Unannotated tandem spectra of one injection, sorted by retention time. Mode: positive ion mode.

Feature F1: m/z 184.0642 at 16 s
strong (>30%): 125.0005 184.0650
weak (<5%): 126.0053 143.0075

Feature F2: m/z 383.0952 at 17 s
strong (>30%): 203.0417
medium (5-30%): 80.9431 82.9399 149.0105 204.0454
weak (<5%): 206.8834

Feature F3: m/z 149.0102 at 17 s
strong (>30%): 80.9432 149.0102
medium (5-30%): 82.9398 104.9864
weak (<5%): 83.9234 84.0407 84.0751 87.9900 88.9849 90.9722 101.0655 102.0511 104.0539 106.9966 128.0069 130.0408 131.0472

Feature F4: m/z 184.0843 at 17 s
strong (>30%): 125.0141 184.0839
medium (5-30%): 78.9586 119.0091 127.0317 137.0736 143.0284
weak (<5%): 80.9402 107.0857 126.0087 128.0668 149.0071 164.9192 168.0860

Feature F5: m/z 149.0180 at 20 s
strong (>30%): 149.0175
medium (5-30%): 84.0448 102.0527 102.0905 104.0515 130.0846 133.0303
weak (<5%): 80.9463 84.9563 85.0427 87.0237 100.1179 104.9940 105.0337 116.0580 120.0532 130.0519 131.0940 134.0302 135.0352 147.0791

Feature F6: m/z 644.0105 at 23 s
strong (>30%): 644.0100
medium (5-30%): 135.0042 149.0198 164.9220 184.9789 194.9641 203.0540 226.0427
weak (<5%): 96.9252 127.0211 138.9051 174.0148 176.0665 191.0418 196.8576 198.0847 204.9127 207.9979 230.0731 250.0123 262.0349 287.9416 290.9474 299.0099 308.8596 368.0393 376.9109 377.9080 401.0623 406.7104 419.9894 448.8309 476.8568 495.8352 498.0159 542.7943

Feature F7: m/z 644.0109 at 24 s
strong (>30%): 644.0103
medium (5-30%): 164.9212 176.0652 203.0537 224.8764 226.0486 350.9074 401.1021 459.0467 586.7537
weak (<5%): 96.9181 156.9460 163.9807 164.9937 191.0374 204.0575 215.9643 220.0646 221.0206 242.9405 280.9594 286.9208 288.9831 290.9479 296.0674 297.8289 300.0511 321.9727 338.9215 351.9565 402.9630 411.0428 471.1351 543.9819 586.9565 642.0373

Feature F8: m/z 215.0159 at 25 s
strong (>30%): 215.0176
medium (5-30%): 86.0989 90.9768 116.0732 127.0403 146.0346 149.0164 151.1034 154.0806 154.1035 171.0307 191.0406 198.0851
weak (<5%): 100.9925 113.0216 128.9859 174.9914 176.0621 178.0716 195.0317 197.1308

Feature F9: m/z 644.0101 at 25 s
strong (>30%): 644.0125
medium (5-30%): 149.0189 150.0249 164.9183 176.0662 203.0525 280.0849
weak (<5%): 96.9191 154.9698 160.9890 174.0131 174.9963 198.8650 204.0584 204.9128 212.9819 226.0413 234.9736 244.9073 264.9254 270.9333 280.8361 287.9388 290.9428 336.0198 346.0279 348.9063 350.8993 368.9490 429.8672 464.9452 467.9047 474.0218 474.9450 476.9284 552.7798

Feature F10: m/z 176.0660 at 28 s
strong (>30%): 176.0648
medium (5-30%): 114.1088 129.0152 133.0312 133.9288 149.0098 149.0302
weak (<5%): 151.0613

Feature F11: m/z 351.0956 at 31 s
strong (>30%): 142.9415 174.0164 176.0659 221.0340 226.0476 247.0508 265.0620 283.0697
medium (5-30%): 75.0249 100.9863 129.0307 129.9669 143.0041 149.0179 161.0121 164.9192 168.0933 169.0360 170.0346 179.0249 203.0182 203.0530 220.0440 223.0021 223.0467 226.0093 245.0729 265.0269 266.0594 269.0228 276.0010 282.9910 290.1034 309.1473 324.9050 332.1057

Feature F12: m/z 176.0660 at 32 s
strong (>30%): 176.0671
medium (5-30%): 80.9443 83.0229 84.1021 84.9615 115.0356 118.0827 128.9847 133.0321 142.0364 153.9944 158.0951 159.0775 161.0125
weak (<5%): 76.9296 88.0438 160.0774

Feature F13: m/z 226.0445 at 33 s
strong (>30%): 86.0984 120.0825 132.1024 226.0439
medium (5-30%): 84.0426 86.0840 87.0425 99.0260 113.9653 124.0274 124.9862 132.0820 135.0001 139.1106 141.0155 142.0843 150.9666 160.9797 166.0871 170.9980 178.9770 181.0727 198.9875

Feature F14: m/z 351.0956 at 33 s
strong (>30%): 143.0016 161.0127 203.0235 221.0327 265.0584
medium (5-30%): 98.9742 116.9862 130.0508 134.9968 136.0053 146.0793 156.0837 169.0637 176.0149 177.0081 179.0203 187.0318 192.9389 201.0082 204.9173 205.0198 219.0503 226.0530 234.0250 245.0178 247.0497 249.0730 258.1353 262.0202 263.0468 263.9502 278.9791 283.0631 284.0948 315.0162 317.1982

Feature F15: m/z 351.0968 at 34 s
strong (>30%): 143.0011 221.0322 265.0631
medium (5-30%): 84.9600 90.9419 98.9758 116.9646 119.0010 145.0155 151.0504 157.9759 160.0044 161.0149 161.9824 164.9902 169.9844 174.0167 177.0070 179.0247 186.9702 200.1716 203.0235 205.0423 206.9963 222.0382 223.0577 239.0366 247.0063 247.0455 282.0198 283.0707 334.0531 349.1183
weak (<5%): 124.9900 163.0300 166.9869

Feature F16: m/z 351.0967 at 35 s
strong (>30%): 143.0007 179.0220 203.0223 221.0347 265.0573
medium (5-30%): 89.9388 99.9765 145.0137 154.9978 158.9989 161.0076 163.0191 165.0540 166.0852 174.9730 176.9842 177.0067 182.0877 187.0282 197.0336 204.0619 205.0403 223.0482 226.0456 235.9969 237.0255 239.0425 241.0448 247.0555 248.0814 266.0578 283.0810 285.9630 291.0051 325.0781 349.0616

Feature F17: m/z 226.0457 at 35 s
strong (>30%): 86.0975 132.1029 133.0299 166.0866 226.0466
medium (5-30%): 80.9500 109.0309 116.9472 120.0775 125.0218 133.1062 134.9647 142.0375 142.1541 146.9288 163.9391 166.1092 167.1034 168.9616 185.0420 186.9914 189.0102 204.9902 208.0309 220.9697
weak (<5%): 181.1284

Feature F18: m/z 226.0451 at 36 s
strong (>30%): 86.0970 120.0845 132.1011 226.0490
medium (5-30%): 108.0228 117.9888 121.0852 124.0257 127.0435 133.1051 134.9312 139.0381 145.9361 146.0526 150.1341 161.0125 163.0623 164.9888 166.0887 167.0865 170.0775 171.9635 178.9862 181.0106 196.9881 207.0157 221.0396

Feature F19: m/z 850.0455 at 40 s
strong (>30%): 808.0048
medium (5-30%): 150.0207 151.9913 164.9164 174.0173 185.9476 208.9234 210.0440 215.9622 228.9131 245.9336 247.9227 248.9169 299.9257 317.9086 320.9277 325.9104 328.9671 330.9619 339.9347 382.8529 414.0952 418.7827 478.9841 494.9493 563.9537 567.4579 583.9753 616.8622 675.8411 675.9688 680.7106 717.9103 790.0770 808.9869 809.0246

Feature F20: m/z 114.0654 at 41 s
strong (>30%): 114.0648
weak (<5%): 87.0466

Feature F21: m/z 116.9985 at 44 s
strong (>30%): 116.9986
medium (5-30%): 93.0201 99.0372 99.1023

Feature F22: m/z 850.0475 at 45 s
strong (>30%): 807.9969
medium (5-30%): 82.9448 129.0528 137.9869 155.0717 182.9919 203.0514 208.0263 211.0594 216.9556 225.9259 230.9226 247.9238 282.9214 287.9773 306.7598 322.0184 334.8732 359.9510 372.8310 373.0125 437.9247 453.9491 458.8647 494.9322 511.9111 561.5194 562.0738 562.6938 592.8576 605.7109 665.6026 748.8817 774.7328 809.0089 850.0526

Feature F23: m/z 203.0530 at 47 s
strong (>30%): 97.9701 136.9533 146.0592 188.0708 203.0524
medium (5-30%): 84.9570 89.9383 100.9312 115.0850 116.0610 116.9488 116.9964 117.0595 118.9408 124.9992 130.9613 131.9518 132.0787 141.9583 142.9966 143.9661 144.0833 154.9547 157.9884 158.9758 159.9438 159.9776 163.0261 177.9780 178.9738 178.9979 179.9752 181.0379 184.1393 199.0004 201.0607

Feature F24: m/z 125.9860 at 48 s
strong (>30%): 84.9594
medium (5-30%): 102.9689
weak (<5%): 108.9028

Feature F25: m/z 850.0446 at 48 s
strong (>30%): 808.0041 809.0025 850.0412
medium (5-30%): 133.0133 167.0321 175.0408 183.9547 187.0599 203.0539 210.0428 216.9530 227.9262 233.0891 236.8727 249.0640 260.9757 274.9696 357.9525 358.9292 369.9543 412.8286 448.1072 449.9007 477.9828 492.9490 565.9852 613.0180 638.1349 655.9595 664.0355 670.8611 674.0703 676.0279 743.0286 810.0026 817.9542

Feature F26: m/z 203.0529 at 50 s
strong (>30%): 146.0610 188.0715
medium (5-30%): 84.9580 113.9637 118.0640 118.9428 120.0125 132.0761 132.9736 136.9505 141.9587 144.0812 155.9974 159.9671 170.0551 175.0007 189.0523 203.0534
weak (<5%): 85.0284 87.0429 88.9315 97.9659 99.9476 100.9376 102.9687 126.0542 130.9641 136.8267 147.0651 157.9869 159.0904 160.9832 161.0130 163.9437 177.9870 178.9795

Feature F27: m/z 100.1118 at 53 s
strong (>30%): 83.0845 100.1120

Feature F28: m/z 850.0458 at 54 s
strong (>30%): 808.0037
medium (5-30%): 104.1033 132.9984 173.0434 191.9515 206.9078 211.9475 225.9327 267.0272 268.9244 276.9284 292.9149 299.9257 342.0640 398.7558 430.8793 431.8873 444.7669 483.7581 486.7560 541.9714 568.9202 569.4266 584.0056 590.6723 596.9764 608.7979 645.1567 662.5118 675.9816 691.8116 693.9797 772.9487 807.9205 809.0092 829.0225

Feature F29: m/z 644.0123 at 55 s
strong (>30%): 644.0041
medium (5-30%): 141.0061 149.0161 185.0425 200.9930 232.9478 264.0526 290.9413 337.9396 348.1873 349.8127 350.0607 352.9920 362.9052 367.1806 377.9200 385.9579 446.8219 455.9936 476.8851 479.0035 497.5104 544.7644 547.9169 548.8121
weak (<5%): 637.6391 642.2925

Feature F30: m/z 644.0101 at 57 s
strong (>30%): 644.0106
medium (5-30%): 198.9584 210.0500 257.9710 358.8451 363.0047 380.4527 388.8522 406.0822 408.9507 424.8614 430.0062 439.8712 449.0073 484.9872 502.9640 507.8480 524.2129 549.3756 552.9128 557.2432 576.1321
weak (<5%): 244.8508

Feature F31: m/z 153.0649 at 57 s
strong (>30%): 153.0652
medium (5-30%): 83.0473 89.9377 106.9887 111.0832 115.0254 116.9262 122.0214 129.9870 134.9355 135.9442
weak (<5%): 109.0257 136.0423

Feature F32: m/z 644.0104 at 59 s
strong (>30%): 644.0129
medium (5-30%): 83.0251 210.0484 212.8991 235.0199 259.9842 267.1221 301.0371 357.0161 370.1453 370.7815 370.9870 397.8376 404.8782 406.2713 429.9746 447.0455 458.8016 463.0879 469.0515 498.0875 546.0087 546.5140 552.9653
weak (<5%): 158.8512 255.1238 417.1345 465.0208 552.8182 576.9893 592.9550

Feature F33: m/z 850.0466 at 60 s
strong (>30%): 807.9969
medium (5-30%): 232.9182 241.9532 245.9458 307.0368 316.9749 391.9701 394.0043 426.9697 537.3955 543.9566 551.9728 553.0208 600.4730 626.7711 645.2635 675.9765 676.0182 808.1909 809.0092 850.0369
weak (<5%): 283.8841 289.9290 318.9206 332.9824 520.0288 529.0386 702.0189 718.7032 719.0372 822.0251

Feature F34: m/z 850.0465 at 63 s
strong (>30%): 807.9955
medium (5-30%): 98.9209 175.9851 212.9178 227.0802 236.9586 239.0697 242.7993 245.9320 253.0702 258.9781 277.9222 284.0381 323.0329 334.9895 358.9903 390.9619 426.9768 452.9471 480.8722 511.0639 518.8126 550.0153 560.0989 572.7712 584.9374 587.1583 655.9939 665.9888 667.0015 687.9950 725.0092 759.5025 808.9927 830.0590 850.0509

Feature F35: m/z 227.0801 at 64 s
strong (>30%): 120.0827
medium (5-30%): 117.9801 121.0796 123.0830 132.9657 135.1174 137.9041 141.9602 149.0558 149.0967 154.9844 157.9882 159.9696 166.0885 167.0893 171.9787 189.9226 227.0782
weak (<5%): 104.0797

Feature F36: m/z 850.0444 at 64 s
strong (>30%): 807.9958 809.0108
medium (5-30%): 83.0214 115.0361 153.0747 159.0929 166.9982 204.0516 227.0831 245.9393 260.9638 274.9604 319.9398 320.9175 330.9335 362.8946 380.9777 383.9148 400.1339 451.9526 472.9502 531.9437 534.0030 582.7966 615.9263 618.9727 620.1749 638.9229 644.3593 658.9731 672.0859 677.9757 709.9144 742.6257 747.3950 809.0667

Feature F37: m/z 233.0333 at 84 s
strong (>30%): 84.9605
medium (5-30%): 105.9345 113.9632 116.9589 125.9840 129.0263 143.9930 144.9910 147.0253 157.0898 157.9623 161.0202 162.0068 162.9700 163.0199 164.9824 165.0092 172.0200 173.0798 181.0366 187.9933 191.9501 192.9976 203.9934 204.9276 207.0188 223.0557
weak (<5%): 205.0383 217.1333

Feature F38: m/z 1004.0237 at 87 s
strong (>30%): 943.9923
medium (5-30%): 83.0219 181.0782 249.0649 330.9382 385.8589 452.9900 504.6504 613.0966 632.8280 634.7360 643.6545 692.0636 708.4579 750.6551 829.3948 838.8533 839.0210 848.6944 944.9960 945.9804
weak (<5%): 245.9162 261.0718 341.9306 376.9321 430.0119 439.8564 447.0700 564.7431 573.6274 609.1075 841.4069 949.0654 972.5735

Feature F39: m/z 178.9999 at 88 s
strong (>30%): 84.9590 89.9394 118.9415 119.0299 124.0537 130.0479 152.9924
medium (5-30%): 91.0769 101.0211 121.0190 137.9969

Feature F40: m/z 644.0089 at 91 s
strong (>30%): 644.0123
medium (5-30%): 145.9380 227.0772 250.0270 261.0016 288.9099 313.8842 323.9825 372.9723 382.9723 390.8699 396.2260 396.4551 396.9941 411.0439 432.0314 436.5096 447.9160 457.2281 466.0121 483.4417 484.9542 492.8705 502.5386 513.9305 515.8306 521.8593 523.9785 539.0931 540.4250 544.9100 548.1008 549.0883 551.1824 574.8533
weak (<5%): 397.3491

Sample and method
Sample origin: Homo sapiens
Acquired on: maXis 4G
Preparation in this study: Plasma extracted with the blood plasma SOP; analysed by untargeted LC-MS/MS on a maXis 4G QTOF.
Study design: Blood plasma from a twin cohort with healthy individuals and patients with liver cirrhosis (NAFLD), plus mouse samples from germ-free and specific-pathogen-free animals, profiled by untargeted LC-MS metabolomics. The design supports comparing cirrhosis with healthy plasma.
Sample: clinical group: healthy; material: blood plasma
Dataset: Nobel twin study blood plasma
Tags: blood, serum, twins, NAFLD, Cirrhosis
